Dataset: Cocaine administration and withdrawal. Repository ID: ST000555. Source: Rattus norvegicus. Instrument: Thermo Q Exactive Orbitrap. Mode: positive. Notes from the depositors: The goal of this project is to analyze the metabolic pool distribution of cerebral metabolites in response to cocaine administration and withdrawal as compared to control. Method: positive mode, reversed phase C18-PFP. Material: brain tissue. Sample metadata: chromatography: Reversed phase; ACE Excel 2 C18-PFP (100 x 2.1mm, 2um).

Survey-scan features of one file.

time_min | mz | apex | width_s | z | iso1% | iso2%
1.52 | 402.7 | 1.2e6 | 2 | 1 | 21 | -
1.52 | 399.9 | 7.4e5 | 2 | 1 | 11 | 24
1.52 | 89.2 | 1.7e5 | 2 | - | - | -
1.53 | 265.8 | 1.2e6 | 2 | 1 | 14 | -
1.53 | 399.2 | 2.1e5 | 2 | - | - | -
1.53 | 132.2 | 2.7e7 | 3 | 1 | 7 | -
1.53 | 262.8 | 9.8e5 | 2 | 1 | 13 | -
1.53 | 265.2 | 1.9e5 | 3 | - | - | -
1.54 | 86.3 | 2.4e5 | 3 | - | - | -
1.54 | 262.2 | 1.7e5 | 3 | - | - | -
1.55 | 275.9 | 1.6e5 | 3 | 1 | 27 | -
1.57 | 159.2 | 5.9e5 | 1 | 1 | 10 | -
1.59 | 310.2 | 5.9e5 | 5 | 1 | 18 | 4
1.59 | 126.1 | 3.6e5 | 2 | 1 | 15 | -
1.61 | 294.1 | 4.5e6 | 2 | 1 | 14 | 3
1.61 | 212.0 | 1.5e5 | 2 | - | - | -
1.61 | 180.2 | 4.7e5 | 2 | - | - | -
1.63 | 371.1 | 3.5e5 | 2 | 1 | 18 | -
1.63 | 288.2 | 2.6e5 | 2 | 1 | 19 | -
1.64 | 285.0 | 2.8e5 | 2 | 1 | 16 | 9
1.66 | 183.1 | 2.8e5 | 2 | - | - | -
1.69 | 198.1 | 3.7e5 | 2 | 1 | 18 | 8
1.69 | 285.1 | 1.9e5 | 2 | - | - | -
1.74 | 243.3 | 1.7e5 | 2 | - | - | -
1.74 | 298.0 | 1.5e5 | 2 | 1 | 17 | -
1.75 | 209.1 | 5.1e6 | 2 | 1 | 11 | 1
1.75 | 416.8 | 1.7e5 | 2 | 1 | 26 | -
1.76 | 249.1 | 1.8e5 | 2 | - | - | -
1.79 | 145.2 | 3.9e5 | 21 | - | - | -
1.85 | 413.9 | 2.5e5 | 2 | 1 | 26 | 10
1.85 | 239.1 | 2.6e5 | 2 | 1 | 15 | 12
1.86 | 360.1 | 2.6e5 | 2 | 1 | 25 | -
1.87 | 174.2 | 2.0e7 | 2 | 1 | 9 | 1
1.87 | 347.1 | 5.3e5 | 2 | 1 | 23 | 4
1.87 | 346.4 | 2.3e5 | 2 | - | - | -
1.87 | 173.4 | 1.5e6 | 2 | - | - | -
1.87 | 247.2 | 3.1e5 | 2 | 1 | 12 | -
1.88 | 338.9 | 2.2e5 | 1 | 1 | 14 | -
1.88 | 151.2 | 2.0e5 | 2 | - | - | -
1.89 | 166.1 | 2.3e7 | 2 | 1 | 9 | 1
1.89 | 330.8 | 8.5e5 | 2 | 1 | 18 | -
1.89 | 441.8 | 5.3e5 | 2 | 1 | 22 | 8
1.89 | 277.1 | 3.8e5 | 2 | 1 | 14 | -
1.89 | 120.2 | 2.0e5 | 2 | - | - | -
1.90 | 198.1 | 4.4e6 | 2 | 1 | 10 | 2
1.93 | 328.1 | 1.8e6 | 2 | 1 | 17 | -
1.93 | 360.2 | 3.4e5 | 2 | 1 | 20 | -
1.94 | 428.5 | 2.4e5 | 2 | 1 | 25 | 12
1.95 | 428.8 | 3.1e5 | 2 | 1 | 19 | 9
1.97 | 520.0 | 1.4e6 | 2 | 1 | 24 | 6
1.98 | 519.4 | 1.4e5 | 3 | - | - | -
1.98 | 269.0 | 7.3e5 | 2 | 1 | 16 | 7
1.98 | 196.1 | 4.9e5 | 2 | 1 | 12 | -
2.00 | 133.1 | 1.5e5 | 2 | - | - | -
2.00 | 150.1 | 1.4e5 | 2 | - | - | -
2.01 | 249.3 | 5.8e5 | 9 | 1 | 21 | -
2.03 | 594.0 | 2.9e5 | 2 | 1 | 33 | 8
2.03 | 220.2 | 4.7e6 | 2 | 1 | 10 | 2
2.03 | 384.2 | 2.8e5 | 2 | 1 | 27 | -
2.03 | 460.9 | 2.1e5 | 2 | 1 | 26 | -
2.05 | 519.9 | 1.6e5 | 2 | 1 | 25 | -
2.06 | 358.0 | 2.0e6 | 2 | 1 | 23 | 4
2.06 | 374.9 | 1.6e6 | 2 | 1 | 16 | 4
2.06 | 714.9 | 8.8e5 | 2 | 1 | 36 | 11
2.06 | 196.2 | 2.8e5 | 2 | - | - | -
2.06 | 357.4 | 2.6e5 | 3 | - | - | -
2.07 | 316.3 | 1.5e5 | 2 | 1 | 25 | -
2.10 | 189.2 | 2.3e5 | 2 | 1 | 16 | -
2.10 | 418.1 | 1.8e5 | 3 | 1 | 36 | -
2.13 | 238.2 | 1.3e5 | 2 | - | - | -
2.14 | 403.2 | 1.5e5 | 2 | 1 | 25 | -
2.15 | 357.9 | 2.9e5 | 3 | 1 | 24 | -
2.16 | 162.1 | 4.9e5 | 2 | - | - | -
2.17 | 316.1 | 1.3e5 | 2 | 1 | 28 | -
2.20 | 367.1 | 8.1e5 | 2 | 1 | 21 | 4
2.22 | 210.2 | 1.4e7 | 2 | 1 | 13 | 2
2.22 | 196.1 | 7.8e5 | 2 | 1 | 12 | -
2.22 | 419.0 | 7.4e5 | 2 | 1 | 22 | 7
2.22 | 405.0 | 3.2e5 | 2 | 1 | 25 | 8
2.22 | 192.2 | 1.3e5 | 2 | - | - | -
2.23 | 209.3 | 2.1e6 | 2 | - | - | -
2.23 | 418.2 | 2.4e5 | 2 | - | - | -
2.23 | 413.9 | 7.8e5 | 1 | 1 | 23 | -
2.23 | 301.3 | 4.2e5 | 2 | 1 | 23 | -
2.23 | 399.8 | 2.0e5 | 2 | 1 | 22 | -
2.23 | 413.1 | 1.5e5 | 3 | - | - | -
2.23 | 281.2 | 1.3e5 | 2 | 1 | 13 | 12
2.24 | 205.1 | 3.0e7 | 2 | 1 | 11 | 1
2.24 | 408.9 | 2.5e6 | 2 | 1 | 23 | 4
2.25 | 188.2 | 3.8e5 | 2 | 1 | 12 | -
2.25 | 408.3 | 2.3e5 | 2 | - | - | -
2.25 | 817.0 | 2.1e5 | 2 | 1 | 25 | -
2.25 | 288.3 | 3.0e5 | 2 | 1 | 21 | -
2.25 | 223.2 | 1.8e5 | 9 | - | - | -
2.27 | 457.5 | 1.7e5 | 2 | 1 | 10 | -
2.29 | 494.9 | 1.3e5 | 2 | - | - | -
2.31 | 316.3 | 1.6e5 | 2 | 1 | 23 | -
2.32 | 367.9 | 3.2e5 | 3 | 1 | 10 | -
2.33 | 301.3 | 9.7e5 | 2 | 1 | 24 | 4
2.33 | 459.6 | 6.2e5 | 2 | - | - | -
2.33 | 481.9 | 5.1e5 | 2 | - | - | -
2.33 | 612.4 | 4.5e5 | 2 | - | - | -
2.33 | 361.8 | 1.3e5 | 2 | - | - | -
2.35 | 253.3 | 1.6e5 | 5 | 1 | 20 | -
2.38 | 130.2 | 2.6e6 | 2 | 1 | 10 | -
2.40 | 96.1 | 1.4e5 | 9 | - | - | -
2.41 | 146.2 | 1.8e5 | 2 | - | - | -
2.44 | 605.9 | 1.6e5 | 2 | - | - | -
2.45 | 527.0 | 2.2e5 | 3 | - | - | -
2.45 | 395.5 | 2.2e5 | 3 | - | - | -
2.46 | 413.0 | 1.4e5 | 2 | 1 | 21 | -
2.46 | 300.2 | 3.7e5 | 2 | - | - | -
2.46 | 206.1 | 1.8e5 | 2 | - | - | -
2.47 | 114.2 | 4.0e5 | 2 | 1 | 10 | -
2.47 | 237.1 | 1.6e5 | 2 | 1 | 18 | -
2.48 | 596.2 | 3.7e5 | 2 | 1 | 22 | 8
2.48 | 794.9 | 2.0e5 | 2 | - | - | -
2.48 | 477.2 | 1.8e5 | 2 | - | - | -
2.49 | 261.2 | 2.0e5 | 2 | - | - | -
2.49 | 794.3 | 1.7e5 | 2 | - | - | -
2.49 | 354.1 | 2.1e5 | 2 | 1 | 16 | 13
2.50 | 359.4 | 1.7e5 | 2 | - | - | -
2.53 | 480.9 | 3.1e5 | 3 | - | - | -
2.53 | 227.2 | 2.5e5 | 19 | 1 | 19 | -
2.55 | 197.1 | 6.3e5 | 2 | - | - | -
2.55 | 402.5 | 2.9e5 | 4 | - | - | -
2.55 | 198.1 | 2.2e5 | 2 | - | - | -
2.56 | 736.5 | 3.7e5 | 4 | - | - | -
2.56 | 416.1 | 1.1e6 | 3 | 1 | 26 | 6
2.56 | 536.4 | 6.4e5 | 2 | - | - | -
2.56 | 442.4 | 4.0e5 | 3 | - | - | -
2.57 | 170.2 | 1.9e6 | 2 | 1 | 14 | -
2.57 | 552.7 | 1.1e6 | 3 | - | - | -
2.57 | 359.1 | 3.0e5 | 2 | - | - | -
2.57 | 337.9 | 2.2e5 | 2 | - | - | -
2.57 | 593.3 | 2.1e5 | 5 | 1 | 35 | -
2.57 | 360.0 | 1.8e5 | 2 | - | - | -
2.57 | 737.0 | 1.7e5 | 2 | - | - | -
2.57 | 364.4 | 1.3e5 | 2 | - | - | -
2.58 | 169.2 | 7.6e6 | 2 | - | - | -
2.58 | 186.0 | 2.2e6 | 2 | 1 | 23 | 4
2.58 | 168.3 | 1.6e6 | 2 | - | - | -
2.58 | 336.8 | 4.6e5 | 2 | - | - | -
2.58 | 191.2 | 2.5e5 | 3 | 1 | 23 | -
2.58 | 597.0 | 2.2e5 | 3 | - | - | -
2.58 | 374.9 | 1.6e5 | 2 | 1 | 41 | -
2.58 | 151.2 | 1.4e5 | 8 | - | - | -
2.58 | 352.8 | 5.7e5 | 2 | 1 | 35 | 6
2.58 | 573.9 | 2.1e5 | 2 | 1 | 60 | -
2.59 | 185.1 | 7.0e6 | 3 | - | - | -
2.59 | 368.9 | 1.9e6 | 2 | 1 | 22 | 6
2.59 | 368.1 | 8.7e5 | 2 | - | - | -
2.59 | 207.2 | 1.5e5 | 3 | - | - | -
2.59 | 590.0 | 1.3e5 | 2 | - | - | -
2.60 | 190.1 | 1.7e6 | 2 | - | - | -
2.60 | 201.9 | 1.2e6 | 2 | 1 | 9 | -
2.60 | 261.2 | 6.7e5 | 2 | 1 | 13 | 3
2.60 | 150.2 | 2.4e5 | 8 | - | - | -
2.60 | 385.6 | 2.0e5 | 2 | - | - | -
2.60 | 390.9 | 1.9e5 | 2 | 1 | 33 | -
2.60 | 592.0 | 1.5e5 | 3 | - | - | -
2.60 | 201.3 | 2.2e5 | 3 | - | - | -
2.61 | 474.7 | 1.6e5 | 2 | - | - | -
2.62 | 531.6 | 4.2e5 | 2 | - | - | -
2.62 | 523.9 | 4.0e5 | 2 | - | - | -
2.62 | 399.0 | 2.5e5 | 2 | 1 | 27 | 19
2.63 | 393.2 | 1.5e5 | 3 | - | - | -
2.64 | 415.7 | 2.6e6 | 2 | 1 | 17 | 3
2.64 | 567.5 | 2.0e5 | 4 | 1 | 23 | -
2.64 | 755.5 | 1.7e5 | 4 | - | - | -
2.65 | 357.1 | 2.4e6 | 2 | 1 | 21 | 5
2.65 | 567.0 | 3.9e5 | 3 | - | - | -
2.65 | 414.0 | 3.5e5 | 2 | - | - | -
2.65 | 831.0 | 2.3e5 | 2 | 1 | 53 | 18
2.65 | 453.8 | 1.8e5 | 3 | - | - | -
2.66 | 401.8 | 2.1e5 | 3 | - | - | -
2.66 | 344.2 | 4.4e5 | 2 | 1 | 19 | -
2.68 | 596.0 | 1.4e5 | 2 | - | - | -
2.68 | 235.3 | 1.1e6 | 2 | 1 | 16 | 4
2.69 | 627.8 | 1.3e5 | 3 | 1 | 23 | -
2.70 | 488.7 | 3.9e5 | 3 | 1 | 8 | -
2.70 | 651.1 | 2.4e5 | 3 | 1 | 20 | 9
2.71 | 267.9 | 3.2e5 | 2 | 1 | 23 | 7
2.71 | 251.1 | 2.8e5 | 2 | 1 | 15 | -
2.72 | 429.8 | 5.6e5 | 2 | - | - | -
2.72 | 302.3 | 3.9e5 | 2 | 1 | 23 | 6
2.72 | 644.8 | 2.8e5 | 2 | 1 | 15 | -
2.73 | 644.1 | 4.8e5 | 2 | - | - | -
2.74 | 362.0 | 3.8e6 | 3 | 1 | 19 | -
2.74 | 364.1 | 1.3e6 | 3 | 1 | 21 | 5
2.74 | 398.2 | 2.8e5 | 2 | - | - | -
2.74 | 200.1 | 4.4e7 | 2 | 1 | 11 | 28
2.74 | 398.7 | 1.4e6 | 2 | 1 | 35 | -
2.74 | 400.8 | 6.3e5 | 2 | 1 | 23 | 25
2.74 | 154.2 | 1.9e5 | 2 | - | - | -
2.75 | 699.0 | 3.4e5 | 2 | - | - | -
2.75 | 559.5 | 2.2e5 | 2 | - | - | -
2.75 | 931.6 | 2.1e5 | 3 | 1 | 29 | -
2.76 | 875.5 | 4.8e5 | 2 | 1 | 13 | 5
2.77 | 656.6 | 2.0e6 | 2 | - | - | -
2.77 | 874.9 | 1.0e6 | 3 | - | - | -
2.77 | 525.5 | 8.7e5 | 3 | - | - | -
2.78 | 502.8 | 2.7e5 | 2 | 1 | 34 | 12
2.78 | 670.0 | 2.0e5 | 3 | 1 | 35 | -
2.78 | 495.1 | 1.3e5 | 1 | - | - | -
2.79 | 495.7 | 8.9e5 | 2 | - | - | -
2.79 | 660.4 | 4.5e5 | 2 | - | - | -
2.79 | 396.7 | 1.4e5 | 3 | - | - | -
2.80 | 539.1 | 4.1e5 | 2 | 1 | 25 | -
2.80 | 245.1 | 2.5e5 | 2 | 1 | 16 | 9
2.80 | 642.9 | 1.8e5 | 3 | - | - | -
2.82 | 536.1 | 2.6e5 | 3 | - | - | -
2.82 | 714.4 | 1.3e5 | 3 | - | - | -
2.83 | 388.2 | 5.2e5 | 2 | 1 | 19 | -
2.83 | 808.7 | 5.0e5 | 3 | - | - | -
2.83 | 652.3 | 1.4e5 | 4 | 1 | 27 | -
2.84 | 492.2 | 9.2e5 | 2 | - | - | -
2.84 | 655.9 | 6.2e5 | 2 | - | - | -
2.84 | 166.1 | 1.9e5 | 13 | - | - | -
2.84 | 971.5 | 1.7e5 | 4 | - | - | -
2.84 | 654.9 | 1.4e5 | 2 | - | - | -
2.84 | 486.4 | 4.4e5 | 2 | - | - | -
2.85 | 648.2 | 6.6e5 | 4 | - | - | -
2.85 | 969.9 | 4.0e5 | 3 | - | - | -
2.85 | 679.4 | 2.6e5 | 4 | - | - | -
2.85 | 550.4 | 1.3e5 | 3 | 1 | 22 | -
2.85 | 510.0 | 7.4e5 | 2 | - | - | -
2.85 | 679.9 | 3.2e5 | 2 | - | - | -
2.85 | 532.7 | 2.2e5 | 4 | 1 | 26 | -
2.86 | 509.4 | 1.3e5 | 3 | - | - | -
2.87 | 339.3 | 1.6e5 | 2 | - | - | -
2.88 | 377.2 | 5.3e6 | 2 | 1 | 20 | 4
2.88 | 752.7 | 4.4e5 | 2 | 1 | 38 | 11
2.88 | 751.9 | 1.5e5 | 2 | - | - | -
2.89 | 445.2 | 1.6e5 | 3 | 1 | 25 | 23
2.90 | 789.5 | 2.3e5 | 3 | - | - | -
2.90 | 592.1 | 1.6e5 | 3 | - | - | -
2.90 | 236.0 | 1.4e5 | 2 | - | - | -
2.90 | 506.5 | 5.5e5 | 2 | - | - | -
2.90 | 592.5 | 4.2e5 | 2 | - | - | -
2.90 | 570.7 | 1.5e5 | 3 | - | - | -
2.91 | 500.6 | 1.4e5 | 2 | - | - | -
2.92 | 811.0 | 3.3e5 | 2 | 1 | 7 | -
2.92 | 973.3 | 2.9e5 | 4 | - | - | -
2.92 | 674.6 | 2.4e5 | 2 | - | - | -
2.92 | 667.1 | 2.0e5 | 2 | - | - | -
2.92 | 972.7 | 2.0e5 | 4 | 1 | 55 | -
2.92 | 972.9 | 3.8e5 | 4 | 1 | 28 | -
2.93 | 818.6 | 3.0e5 | 3 | 1 | 17 | -
2.93 | 655.0 | 1.7e5 | 3 | - | - | -
2.94 | 818.1 | 3.1e5 | 4 | - | - | -
2.94 | 375.2 | 2.0e5 | 3 | 1 | 29 | -
2.94 | 855.5 | 1.4e5 | 4 | 1 | 32 | -
2.95 | 244.0 | 9.2e6 | 2 | 1 | 16 | -
2.95 | 246.0 | 8.5e6 | 2 | 1 | 11 | 1
2.95 | 488.6 | 3.0e5 | 2 | 1 | 29 | -
2.95 | 195.9 | 1.9e5 | 40 | - | - | -
2.95 | 490.6 | 1.4e5 | 1 | - | - | -
2.95 | 486.6 | 1.4e5 | 2 | 1 | 47 | -
2.96 | 197.2 | 1.4e5 | 2 | - | - | -
2.96 | 642.1 | 1.4e5 | 5 | - | - | -
2.97 | 877.5 | 3.7e5 | 2 | 1 | 27 | -
2.97 | 432.2 | 5.4e5 | 2 | 1 | 20 | -
2.97 | 702.2 | 3.4e5 | 2 | 1 | 28 | -
2.98 | 798.8 | 6.0e5 | 3 | 1 | 20 | -
2.99 | 599.5 | 1.4e6 | 2 | - | - | -
2.99 | 479.8 | 2.9e5 | 3 | - | - | -
2.99 | 799.0 | 7.0e5 | 4 | - | - | -
3.01 | 444.8 | 1.4e5 | 2 | - | - | -
3.01 | 666.7 | 1.3e5 | 3 | 1 | 28 | -
3.02 | 595.5 | 3.0e5 | 4 | - | - | -
3.03 | 596.2 | 7.4e5 | 2 | - | - | -
3.03 | 477.0 | 1.7e5 | 3 | - | - | -
3.03 | 596.1 | 7.8e5 | 4 | - | - | -
3.03 | 794.2 | 4.4e5 | 3 | 1 | 36 | -
3.04 | 786.5 | 2.1e5 | 2 | - | - | -
3.04 | 685.1 | 1.5e5 | 3 | - | - | -
3.05 | 237.1 | 3.1e5 | 2 | 1 | 18 | 13
3.05 | 214.1 | 2.0e5 | 2 | 1 | 22 | -
3.07 | 713.5 | 2.1e5 | 2 | - | - | -
3.08 | 714.3 | 1.7e5 | 2 | - | - | -
3.08 | 771.0 | 8.8e5 | 2 | - | - | -
3.09 | 617.0 | 2.1e5 | 3 | - | - | -
3.10 | 476.3 | 3.9e5 | 2 | 1 | 31 | 6
3.11 | 279.3 | 1.5e5 | 3 | - | - | -
3.12 | 813.6 | 2.2e5 | 3 | 1 | 9 | -
3.14 | 139.2 | 5.8e5 | 2 | 1 | 9 | -
3.14 | 267.1 | 4.0e5 | 2 | 1 | 19 | 9
3.14 | 376.1 | 2.6e5 | 2 | 1 | 17 | 30
3.15 | 234.0 | 3.2e6 | 2 | 1 | 12 | 2
3.15 | 217.1 | 1.5e6 | 2 | 1 | 12 | -
3.15 | 239.1 | 1.8e5 | 2 | 1 | 14 | -
3.16 | 795.7 | 1.4e5 | 2 | 1 | 29 | -
3.20 | 736.6 | 1.6e5 | 2 | - | - | -
3.21 | 520.3 | 3.7e5 | 2 | 1 | 29 | 7
3.21 | 307.3 | 2.2e5 | 2 | 1 | 24 | 8
3.23 | 588.0 | 1.7e5 | 3 | - | - | -
3.27 | 96.1 | 1.7e5 | 4 | - | - | -
3.27 | 607.2 | 1.3e5 | 2 | 1 | 32 | -
3.31 | 564.3 | 3.0e5 | 2 | 1 | 30 | 7
3.35 | 151.2 | 1.4e6 | 2 | 1 | 18 | -
3.36 | 96.8 | 9.3e5 | 112 | - | - | -
3.36 | 90.2 | 1.5e5 | 190 | - | - | -
3.39 | 608.3 | 1.9e5 | 2 | 1 | 34 | 12
3.44 | 247.2 | 2.8e5 | 2 | 1 | 19 | -
3.44 | 263.9 | 1.8e5 | 2 | 1 | 18 | -
3.45 | 470.0 | 5.4e5 | 2 | 1 | 22 | -
3.45 | 453.4 | 4.3e5 | 2 | 1 | 29 | 6
3.45 | 475.4 | 1.7e5 | 2 | 1 | 28 | 8
3.48 | 335.3 | 2.4e5 | 2 | 1 | 9 | -
3.48 | 652.4 | 1.5e5 | 2 | 1 | 29 | -
3.48 | 130.2 | 1.4e5 | 2 | - | - | -
3.50 | 199.0 | 3.1e6 | 3 | 1 | 16 | 3
3.50 | 182.2 | 2.5e6 | 3 | 1 | 14 | -
3.50 | 198.0 | 1.2e7 | 2 | - | - | -
3.50 | 181.2 | 9.6e6 | 2 | - | - | -
3.50 | 203.1 | 9.4e5 | 2 | - | - | -
3.50 | 360.7 | 4.2e5 | 2 | - | - | -
3.50 | 382.9 | 2.8e5 | 2 | - | - | -
3.50 | 377.1 | 2.4e5 | 3 | - | - | -
3.50 | 204.1 | 2.4e5 | 3 | - | - | -
3.50 | 361.8 | 2.2e5 | 2 | 1 | 30 | 12
3.50 | 594.9 | 2.1e5 | 2 | - | - | -
3.50 | 595.9 | 2.0e5 | 2 | - | - | -
3.50 | 596.9 | 1.9e5 | 2 | 1 | 55 | -
3.50 | 378.7 | 1.9e5 | 2 | - | - | -
3.50 | 383.9 | 1.5e5 | 2 | 1 | 39 | -
3.50 | 136.2 | 1.4e5 | 3 | - | - | -
3.50 | 382.1 | 1.3e5 | 2 | - | - | -
3.51 | 180.2 | 1.5e6 | 2 | - | - | -
3.51 | 135.2 | 5.1e5 | 3 | - | - | -
3.51 | 151.2 | 4.1e5 | 3 | - | - | -
3.51 | 167.2 | 2.7e5 | 3 | - | - | -
3.51 | 448.8 | 1.9e5 | 3 | 1 | 42 | -
3.51 | 594.0 | 1.4e5 | 3 | - | - | -
3.51 | 202.1 | 1.3e5 | 3 | - | - | -
3.52 | 849.9 | 1.7e5 | 2 | - | - | -
3.55 | 357.3 | 4.3e5 | 2 | 1 | 9 | -
3.55 | 626.3 | 1.5e5 | 2 | 1 | 25 | -
3.58 | 389.2 | 1.6e5 | 2 | - | - | -
3.60 | 994.9 | 1.4e5 | 2 | 1 | 21 | -
3.61 | 884.8 | 2.2e5 | 2 | - | - | -
3.62 | 379.2 | 2.5e5 | 3 | - | - | -
3.63 | 828.9 | 4.2e5 | 2 | 1 | 11 | 5
3.65 | 813.3 | 1.6e5 | 1 | 1 | 17 | -
3.68 | 401.2 | 2.8e5 | 2 | 1 | 17 | 7
3.68 | 401.4 | 3.6e5 | 3 | 1 | 13 | 7
3.70 | 836.8 | 1.6e5 | 1 | - | - | -
3.72 | 280.3 | 1.7e5 | 2 | 1 | 32 | 11
3.74 | 150.1 | 5.7e6 | 2 | - | - | -
3.74 | 151.2 | 1.3e6 | 2 | 1 | 12 | -
3.74 | 299.0 | 6.7e5 | 2 | - | - | -
3.74 | 167.0 | 4.9e5 | 2 | - | - | -
3.74 | 182.0 | 4.6e5 | 3 | - | - | -
3.74 | 300.0 | 3.1e5 | 2 | 1 | 27 | -
3.74 | 423.4 | 2.4e5 | 2 | - | - | -
3.74 | 149.3 | 4.2e5 | 2 | - | - | -
3.76 | 378.1 | 1.6e5 | 2 | - | - | -
3.77 | 163.1 | 2.2e5 | 3 | - | - | -
3.77 | 180.1 | 5.8e5 | 3 | - | - | -
3.77 | 773.5 | 2.8e5 | 2 | - | - | -
3.78 | 901.2 | 7.6e5 | 2 | - | - | -
3.78 | 772.6 | 3.4e5 | 3 | - | - | -
3.78 | 676.0 | 2.6e5 | 2 | - | - | -
3.79 | 195.1 | 1.7e5 | 2 | - | - | -
3.79 | 445.4 | 3.5e5 | 2 | - | - | -
3.81 | 95.9 | 1.7e5 | 7 | - | - | -
3.83 | 243.2 | 5.1e5 | 2 | 1 | 16 | -
3.83 | 341.0 | 1.8e5 | 2 | 1 | 19 | -
3.83 | 171.2 | 1.9e6 | 3 | 1 | 11 | -
3.84 | 467.3 | 3.0e5 | 2 | - | - | -
3.84 | 930.2 | 1.8e5 | 3 | 1 | 23 | -
3.86 | 857.5 | 1.3e5 | 3 | 1 | 25 | 15
3.87 | 455.3 | 1.3e5 | 3 | 1 | 34 | 13
3.89 | 604.0 | 4.0e5 | 2 | 1 | 49 | 23
3.89 | 489.4 | 3.4e5 | 2 | 1 | 12 | -
3.89 | 302.2 | 3.4e5 | 2 | - | - | -
3.89 | 320.0 | 3.3e5 | 2 | 1 | 36 | 10
3.89 | 318.3 | 2.1e5 | 3 | - | - | -
3.89 | 300.4 | 1.9e5 | 3 | - | - | -
3.89 | 303.1 | 1.3e5 | 2 | 1 | 32 | 15
3.90 | 319.0 | 7.3e5 | 2 | - | - | -
3.90 | 301.2 | 5.6e5 | 2 | - | - | -
3.90 | 603.0 | 5.2e5 | 2 | - | - | -
3.90 | 300.2 | 2.1e5 | 3 | - | - | -
3.90 | 625.0 | 1.7e5 | 2 | 1 | 60 | -
3.90 | 196.0 | 2.4e5 | 7 | - | - | -
3.93 | 511.5 | 3.5e5 | 2 | 1 | 8 | 6
3.95 | 306.2 | 1.5e5 | 2 | 1 | 22 | 12
3.96 | 212.0 | 1.5e5 | 2 | - | - | -
3.97 | 533.4 | 3.1e5 | 2 | 1 | 43 | -
3.99 | 220.1 | 1.7e5 | 2 | - | - | -
4.01 | 555.6 | 3.0e5 | 2 | 1 | 24 | 8
4.04 | 366.3 | 1.3e6 | 2 | 1 | 24 | 3
4.04 | 926.3 | 1.3e5 | 3 | 1 | 45 | -
4.04 | 934.5 | 1.7e5 | 6 | 1 | 39 | -
4.04 | 925.8 | 1.5e5 | 4 | - | - | -
4.05 | 934.0 | 2.2e5 | 3 | - | - | -
4.08 | 599.5 | 2.1e5 | 2 | - | - | -
4.11 | 420.4 | 1.4e5 | 2 | - | - | -
